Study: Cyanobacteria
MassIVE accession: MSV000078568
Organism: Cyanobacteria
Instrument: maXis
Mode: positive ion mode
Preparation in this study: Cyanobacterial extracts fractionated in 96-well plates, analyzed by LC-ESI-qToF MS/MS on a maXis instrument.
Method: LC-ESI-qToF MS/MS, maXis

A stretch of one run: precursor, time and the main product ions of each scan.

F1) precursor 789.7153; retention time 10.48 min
# big peaks (over 33%)
121.1073	151.0283	184.0753	305.1659	362.9287	430.9087	482.5266	497.3051	498.3049	498.9030	709.3890	715.5173	785.0532	785.5618	786.0542	786.5553
# mid-size peaks (8 to 33%)
113.0605	158.9634	204.0975	315.1161	357.1420	383.2162	615.5082	651.7618	676.8644	710.3950	752.4608	787.5995

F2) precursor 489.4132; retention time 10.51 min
# big peaks (over 33%)
453.3095	455.3093
# mid-size peaks (8 to 33%)
235.1279	454.3120
# small peaks (up to 8%)
125.1319	181.1931	197.1085	226.9515	233.1280	234.1338	236.1261	255.1117	265.2712	275.1980	291.1918	293.2038	301.7054	361.2218	362.9825	441.1361	447.3345	451.3245	451.7896	456.3132	486.8146	487.2606	487.3727	487.5229

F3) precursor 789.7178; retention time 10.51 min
# big peaks (over 33%)
169.1006	200.9485	226.9463	243.0804	255.9118	305.1728	306.1803	309.2343	312.9051	320.1585	362.9287	449.2682	457.8321	476.3830	497.3098	498.2991	515.8843	533.2554	650.4766	709.3877	709.9966	710.2352	711.3864	712.3773	737.8284	785.5433	786.0488	787.0416

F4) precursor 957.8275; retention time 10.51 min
# big peaks (over 33%)
453.3089	455.3081	489.2881	489.3889	491.2849	491.4053
# mid-size peaks (8 to 33%)
158.9619	226.9524	454.3107	487.2916	487.3708	490.2905	490.4027	492.2880	492.4082	493.2792	494.5677
# small peaks (up to 8%)
215.1170	233.1392	362.9304	394.8795	399.2448	411.0956	468.8004	495.3111	507.4317	651.4235	914.3939

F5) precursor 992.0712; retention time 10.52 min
# big peaks (over 33%)
405.2977	507.4040
# mid-size peaks (8 to 33%)
209.9576	226.9479	393.2928	406.3004	422.8988	453.3090	454.3290	487.2681	488.2644	489.2837	489.3882	490.2846	491.2874	491.4060	494.5617	495.2934	508.4087	508.5868	509.4033	509.5773	521.4228	522.5977	523.3655	523.5876	525.2604	537.2903

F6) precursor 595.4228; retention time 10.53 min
# big peaks (over 33%)
325.1152	327.1178	523.3079	524.3151	559.2917	560.2890	561.2939
# mid-size peaks (8 to 33%)
122.0964	181.1925	200.9509	226.9474	249.0789	251.0706	274.1915	284.2924	289.0594	339.1181	341.3076	362.9298	434.9427	494.5796	525.2722	525.3170	526.3939	531.0258	561.1296	562.2964	563.2811

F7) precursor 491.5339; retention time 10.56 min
# big peaks (over 33%)
270.3113	293.2038	489.3872
# mid-size peaks (8 to 33%)
99.1232	244.2945	258.0005	278.2260	291.1913	294.2068	296.0635	311.0208	326.2533	328.8244	375.2448	398.4651	406.4043	417.3352	425.9149	447.4094	447.7672	453.3041	454.3036	456.3205	456.4019	477.4337	488.5198	488.8880	489.2857

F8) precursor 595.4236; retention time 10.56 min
# big peaks (over 33%)
325.1165	525.2463	559.2950	560.2928
# mid-size peaks (8 to 33%)
154.0086	158.9742	184.8895	226.9517	253.8751	296.3340	313.2689	320.8632	326.1237	327.1096	336.2589	359.0877	362.9194	364.1161	376.8306	456.8327	494.5489	523.3182	525.3058	527.2408	556.8865	560.3384	561.2863	562.2885

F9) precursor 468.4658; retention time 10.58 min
# big peaks (over 33%)
466.5330
# mid-size peaks (8 to 33%)
212.1032	466.3110
# small peaks (up to 8%)
125.1316	129.9838	132.0192	155.1093	156.1196	214.9133	249.1732	251.2095	278.7805	298.1281	340.1266	341.7762	353.3569	404.2891	405.7627	427.2834	443.8810	447.4052	451.3574	453.7489	457.6737	465.3232	465.5282	465.7585	466.8181

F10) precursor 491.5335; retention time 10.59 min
# big peaks (over 33%)
270.3130	453.2984	489.2816	489.3887
# mid-size peaks (8 to 33%)
159.0745	179.8992	202.9529	219.1254	240.2621	242.2841	263.1329	289.1678	301.0623	305.1291	325.8113	352.8148	354.7946	373.1931	411.9384	453.7896	454.3131	455.3075	460.1544	469.2304	474.3258	488.3206	488.3544	488.4789

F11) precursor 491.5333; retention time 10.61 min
# big peaks (over 33%)
242.2818	453.3063	488.3320	489.2725	489.3873
# mid-size peaks (8 to 33%)
149.0901	218.9123	221.1920	254.2873	270.3359	275.1973	288.9342	292.1937	307.0890	319.2470	336.2187	361.9702	425.3195	432.2786	440.8009	442.9047	453.7959	454.7793	471.8096	488.3724	488.8321	489.3208	489.4531

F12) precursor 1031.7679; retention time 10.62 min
# big peaks (over 33%)
489.2670	525.2442	526.2484	527.2428
# mid-size peaks (8 to 33%)
451.2926	452.2990	453.2929	487.2717	488.2730	490.2701	491.2667	523.2471	524.2499	528.2457	529.2406
# small peaks (up to 8%)
269.0896	291.0672	454.2915	492.2666	527.3409	530.2457
